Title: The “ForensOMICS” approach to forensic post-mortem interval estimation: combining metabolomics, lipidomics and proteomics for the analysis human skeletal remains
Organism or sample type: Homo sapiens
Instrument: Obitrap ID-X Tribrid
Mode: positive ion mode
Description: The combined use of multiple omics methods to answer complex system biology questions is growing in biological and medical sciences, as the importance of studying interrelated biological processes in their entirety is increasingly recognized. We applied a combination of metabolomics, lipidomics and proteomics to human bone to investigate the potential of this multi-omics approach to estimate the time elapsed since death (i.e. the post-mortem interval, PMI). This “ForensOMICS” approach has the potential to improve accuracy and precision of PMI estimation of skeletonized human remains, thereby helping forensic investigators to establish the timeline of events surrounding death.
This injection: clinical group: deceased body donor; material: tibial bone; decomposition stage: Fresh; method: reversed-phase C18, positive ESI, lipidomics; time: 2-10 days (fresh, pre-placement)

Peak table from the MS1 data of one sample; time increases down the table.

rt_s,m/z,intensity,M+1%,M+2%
517,664.5896,1.5e6,-,-
518,774.6266,1.4e6,52,-
518,871.7420,1.3e6,-,-
518,712.5743,2.0e6,54,-
518,563.7392,8.1e5,-,-
518,987.7720,6.9e5,-,-
519,928.7302,2.1e6,-,-
520,869.6486,6.8e5,-,-
521,910.7331,4.0e6,-,-
521,869.7257,3.3e6,86,-
521,901.7138,3.1e6,-,-
521,809.7004,3.0e6,65,-
521,811.6073,1.3e6,-,-
521,843.6338,1.2e6,54,-
521,698.5944,1.1e6,-,-
521,1004.7760,1.0e6,-,-
521,643.4076,9.7e5,-,-
521,910.1268,9.0e5,-,-
521,855.7436,7.8e5,-,-
521,786.6273,7.6e5,-,-
521,877.6663,7.5e5,-,-
521,628.4652,7.1e5,-,-
521,753.9752,6.7e5,-,-
521,666.1335,6.3e5,-,-
521,854.6707,6.1e5,-,-
521,1021.7751,5.9e5,-,-
521,915.6929,5.5e5,-,-
521,363.3120,6.2e5,-,-
522,469.3626,5.7e5,-,-
522,709.5171,1.2e6,-,-
522,803.6604,8.6e5,-,-
522,656.5328,6.8e5,-,-
523,900.6989,7.2e5,-,-
523,627.4381,6.1e5,-,-
524,872.7002,1.1e6,-,-
524,700.5721,7.9e5,-,-
524,939.6890,6.7e5,-,-
524,835.7166,2.0e6,-,-
524,534.3890,5.9e5,-,-
525,827.6819,2.2e6,-,-
